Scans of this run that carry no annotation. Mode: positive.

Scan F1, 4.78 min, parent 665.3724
main peaks (>20%) at m/z 665.3687.
other peaks (<20%) at m/z 449.2118,622.0281.

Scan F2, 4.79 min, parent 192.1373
main peaks (>20%) at m/z 91.0531,119.0485.
other peaks (<20%) at m/z 65.0388,92.0565,95.0480,107.0482,109.0642,118.0641,120.0511,135.0429,192.1376.

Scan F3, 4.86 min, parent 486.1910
main peaks (>20%) at m/z 143.1060,149.0206,171.0042,265.0780,352.0156.

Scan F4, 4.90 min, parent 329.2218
main peaks (>20%) at m/z 105.0325,137.1311.
other peaks (<20%) at m/z 81.0687,95.0848,106.0355,122.0595,134.0587,138.1368,154.1576,258.1836,329.2220.

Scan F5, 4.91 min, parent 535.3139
main peaks (>20%) at m/z 535.3098.
other peaks (<20%) at m/z 121.0713,149.0234,215.1249,351.2021,533.1239,533.3006,533.3351.

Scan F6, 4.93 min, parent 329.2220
main peaks (>20%) at m/z 105.0325,137.1313.
other peaks (<20%) at m/z 77.0377,81.0699,95.0844,106.0362,122.0580,134.0592,138.1348,154.1575,207.1842,208.1683,258.1836,329.2206.

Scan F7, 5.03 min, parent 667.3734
main peaks (>20%) at m/z 89.0582,124.0789,199.1297,215.1256,604.8611,622.0294,623.0327.

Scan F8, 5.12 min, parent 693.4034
main peaks (>20%) at m/z 693.4060.
other peaks (<20%) at m/z 213.1460,214.1545.

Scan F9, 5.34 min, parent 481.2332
main peaks (>20%) at m/z 137.1313,149.0221,163.0379,166.0507,180.0639,481.2320.
other peaks (<20%) at m/z 81.0684,95.0836,135.0420,138.1326,148.0394,150.0257,154.1571,164.0418,178.0495,192.0641,284.1664,302.1778,316.1887,445.2079,463.2203,464.2231.

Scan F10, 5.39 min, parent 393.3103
main peaks (>20%) at m/z 266.2454,375.2977,393.3098.
other peaks (<20%) at m/z 196.1703,231.2141,238.2558,267.2481,268.2524,376.3019,377.3037.

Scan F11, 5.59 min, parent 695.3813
main peaks (>20%) at m/z 695.3785.
other peaks (<20%) at m/z 288.9205,693.3929.

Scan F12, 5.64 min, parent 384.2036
main peaks (>20%) at m/z 137.1312,148.0380,149.0223.
other peaks (<20%) at m/z 81.0701,95.0846,105.0318,110.1042,121.0279,123.0462,150.0254,154.1567,165.0643,166.0495,167.0504,225.1078,284.1638,285.1651,301.1928,314.0638.

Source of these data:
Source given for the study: Marine Sediment
Instrument: impact
Sample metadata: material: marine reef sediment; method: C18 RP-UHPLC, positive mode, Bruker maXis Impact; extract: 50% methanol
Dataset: SEED Sediment Samples Dec 2018
Keywords: Marine Sediment, Reef, Soil
MassIVE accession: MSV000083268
